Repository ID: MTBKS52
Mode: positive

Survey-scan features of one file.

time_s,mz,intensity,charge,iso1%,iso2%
71,264.028,1.2e1,-,-,-
72,441.017,5.1e0,-,-,-
72,396.032,1.6e1,-,-,-
72,133.031,1.1e1,-,-,-
72,263.955,8.1e0,-,-,-
73,141.968,1.9e1,-,-,-
74,143.955,1.3e1,-,-,-
74,147.078,2.5e1,-,-,-
74,114.971,8.1e0,-,-,-
75,139.010,3.0e1,-,-,-
75,230.991,3.4e1,-,-,-
75,247.051,2.6e1,-,-,-
76,277.020,2.3e1,-,-,-
76,275.998,2.0e1,-,-,-
76,130.017,5.1e0,-,-,-
76,102.093,4.1e0,-,-,-
76,157.012,2.3e1,-,-,-
76,111.006,1.5e1,-,-,-
76,588.067,1.4e1,-,-,-
76,590.071,1.2e1,-,-,-
76,517.026,8.2e0,-,-,-
77,544.066,1.8e1,-,-,-
77,113.964,1.4e1,-,-,-
77,110.008,6.1e0,-,-,-
77,101.023,1.1e1,-,-,-
77,686.014,5.1e0,-,-,-
78,130.050,2.8e1,-,-,-
78,141.963,3.4e1,-,-,-
78,277.108,2.6e1,-,-,-
78,115.042,1.3e1,-,-,-
79,169.994,9.1e0,-,-,-
79,433.008,6.0e0,-,-,-
79,136.062,3.9e1,-,-,-
79,147.028,7.1e0,-,-,-
79,109.031,6.5e0,-,-,-
80,152.060,2.8e1,-,-,-
80,356.160,1.9e1,-,-,-
80,157.017,2.2e1,-,-,-
80,147.081,2.0e1,-,-,-
80,453.001,1.1e1,-,-,-
80,429.015,5.1e0,-,-,-
81,130.967,1.2e1,-,-,-
81,129.021,4.4e1,-,-,-
82,292.957,5.7e0,-,-,-
82,189.039,1.9e1,-,-,-
82,263.964,1.5e1,-,-,-
82,325.042,6.1e0,-,-,-
83,277.036,4.1e1,-,-,-
83,106.054,5.1e0,-,-,-
84,105.111,5.1e0,-,-,-
84,306.977,8.1e0,-,-,-
85,104.054,3.6e1,-,-,-
85,127.039,1.4e1,-,-,-
85,128.957,1.4e1,-,-,-
85,419.966,2.7e1,-,-,-
85,120.071,9.1e0,-,-,-
85,102.061,7.1e0,-,-,-
86,143.033,1.5e1,-,-,-
86,158.967,1.5e1,-,-,-
87,184.072,5.1e0,-,-,-
88,104.107,3.2e1,-,-,-
88,147.081,1.3e1,-,-,-
88,364.081,5.8e0,-,-,-
89,449.979,3.8e1,-,-,-
89,130.053,3.3e1,-,-,-
89,222.067,3.1e1,-,-,-
89,287.989,2.0e1,-,-,-
89,118.089,1.3e1,-,-,-
89,113.028,4.6e1,-,-,-
89,143.037,3.9e1,-,-,-
89,450.993,3.6e1,-,-,-
89,695.920,5.1e0,-,-,-
90,227.019,3.8e1,-,-,-
90,125.026,3.0e1,-,-,-
90,407.032,1.9e1,-,-,-
90,244.993,1.6e1,-,-,-
90,147.029,4.1e1,-,-,-
90,589.078,3.1e1,-,-,-
90,189.126,1.9e1,-,-,-
91,442.991,3.4e1,-,-,-
91,130.050,3.8e1,-,-,-
91,193.035,1.3e1,-,-,-
91,427.010,7.1e0,-,-,-
91,116.036,6.4e0,-,-,-
92,201.958,2.2e1,-,-,-
92,346.141,8.1e0,-,-,-
92,287.982,2.5e1,-,-,-
92,451.994,2.3e1,-,-,-
92,116.070,9.0e0,-,-,-
93,673.185,3.2e1,-,-,-
93,229.159,4.6e1,-,-,-
94,166.072,1.1e1,-,-,-
94,261.059,1.1e1,-,-,-
94,245.003,9.6e0,-,-,-
95,101.019,6.1e0,-,-,-
95,127.043,1.2e1,-,-,-
95,115.039,7.7e0,-,-,-
95,247.040,7.1e0,-,-,-
96,348.082,1.6e1,-,-,-
96,305.977,6.1e0,-,-,-
96,130.966,1.6e1,-,-,-
96,187.113,9.6e0,-,-,-
96,172.062,5.1e0,-,-,-
97,147.079,5.1e0,-,-,-
98,104.108,2.0e1,-,-,-
98,127.038,1.0e1,-,-,-
98,297.085,7.1e0,-,-,-
98,117.939,5.1e0,-,-,-
99,229.967,1.0e1,-,-,-
99,440.041,7.1e0,-,-,-
99,131.048,4.9e0,-,-,-
99,184.068,6.1e0,-,-,-
100,256.134,4.3e1,-,-,-
100,113.040,8.1e0,-,-,-
100,322.088,1.9e1,-,-,-
100,147.079,5.1e0,-,-,-
100,183.084,5.1e0,-,-,-
101,130.968,2.2e1,-,-,-
101,128.952,1.8e1,-,-,-
101,129.018,1.6e1,-,-,-
102,275.998,2.2e1,-,-,-
102,120.068,7.2e0,-,-,-
102,161.046,5.1e0,-,-,-
103,129.022,1.4e1,-,-,-
103,143.032,7.4e0,-,-,-
103,133.055,5.5e0,-,-,-
104,143.962,2.0e1,-,-,-
104,182.085,4.4e1,-,-,-
104,128.955,2.1e1,-,-,-
104,113.967,2.0e1,-,-,-
104,127.042,1.6e1,-,-,-
104,161.051,7.1e0,-,-,-
104,183.080,6.6e0,-,-,-
105,114.974,1.1e1,-,-,-
105,123.043,6.9e0,-,-,-
106,139.002,1.8e1,-,-,-
106,275.890,6.1e0,-,-,-
107,114.978,9.1e0,-,-,-
108,145.929,1.2e1,-,-,-
108,385.089,3.3e1,-,-,-
109,696.084,4.3e1,-,-,-
109,538.124,3.1e1,-,-,-
109,172.066,1.2e1,-,-,-
109,391.008,8.1e0,-,-,-
109,115.042,6.8e0,-,-,-
110,245.079,1.8e1,-,-,-
110,524.208,1.3e1,-,-,-
110,278.576,1.0e1,-,-,-
110,297.106,1.4e1,-,-,-
111,215.144,5.1e0,-,-,-
112,189.957,3.0e1,-,-,-
112,145.045,9.1e0,-,-,-
113,166.064,4.1e1,-,-,-
113,524.201,2.5e1,-,-,-
113,667.075,2.3e1,-,-,-
113,355.082,4.3e1,-,-,-
113,119.048,3.0e1,-,-,-
113,290.984,3.0e1,-,-,-
114,159.029,2.3e1,-,-,-
114,486.136,7.8e0,-,-,-
114,112.963,5.1e0,-,-,-
115,247.130,2.5e1,-,-,-
115,114.971,1.2e1,-,-,-
115,186.960,2.1e1,-,-,-
115,232.141,8.4e0,-,-,-
116,169.016,3.1e1,-,-,-
118,133.111,3.6e1,-,-,-
119,633.179,1.0e1,-,-,-
120,121.071,1.3e1,-,-,-
120,143.959,8.2e0,-,-,-
120,120.077,8.1e0,-,-,-
120,194.110,7.1e0,-,-,-
120,129.024,5.1e0,-,-,-
120,182.953,4.7e0,-,-,-
121,780.319,3.3e1,-,-,-
121,116.074,2.3e1,-,-,-
121,114.972,6.9e0,-,-,-
122,112.964,7.1e0,-,-,-
124,307.079,1.4e1,-,-,-
124,276.160,6.7e0,-,-,-
124,127.040,5.1e0,-,-,-
125,102.091,5.2e0,-,-,-
125,241.157,2.3e1,-,-,-
125,390.204,5.1e0,-,-,-
125,102.015,4.1e0,-,-,-
126,260.166,1.8e1,-,-,-
126,246.147,1.9e1,-,-,-
126,184.066,1.7e1,-,-,-
126,120.085,8.1e0,-,-,-
128,258.879,5.1e0,-,-,-
128,115.970,6.1e0,-,-,-
129,423.103,1.2e1,-,-,-
129,145.928,9.1e0,-,-,-
129,123.041,8.0e0,-,-,-
130,478.107,2.9e1,-,-,-
130,112.962,1.1e1,-,-,-
130,130.968,3.2e1,-,-,-
130,185.009,5.1e0,-,-,-
131,128.954,3.6e1,-,-,-
131,120.087,8.1e0,-,-,-
